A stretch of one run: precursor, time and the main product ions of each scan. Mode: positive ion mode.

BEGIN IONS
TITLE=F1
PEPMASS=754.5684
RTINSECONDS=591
752.073 100
751.572 98
752.573 82
173.154 16
231.195 16
117.090 12
743.557 11
743.044 10
242.926 9
175.134 7
END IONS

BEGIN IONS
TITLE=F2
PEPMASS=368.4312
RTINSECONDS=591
366.140 100
107.970 86
130.967 86
285.843 64
284.820 54
END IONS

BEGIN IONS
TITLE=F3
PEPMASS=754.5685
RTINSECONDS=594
752.073 100
752.576 80
751.569 75
233.172 25
115.111 17
117.091 13
743.553 13
289.236 11
173.151 11
196.798 10
END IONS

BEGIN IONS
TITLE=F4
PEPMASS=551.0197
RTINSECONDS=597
526.992 100
538.500 69
115.961 28
536.996 21
527.496 18
540.999 18
541.492 17
517.989 17
537.500 15
539.001 15
END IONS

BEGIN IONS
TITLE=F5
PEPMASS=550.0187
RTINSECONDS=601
538.509 100
527.001 77
539.013 42
527.505 26
539.505 19
540.508 18
133.973 15
534.003 10
536.007 10
115.962 10
END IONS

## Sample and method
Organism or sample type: Homo sapiens
Acquired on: maXis
Material: skin swab
Project: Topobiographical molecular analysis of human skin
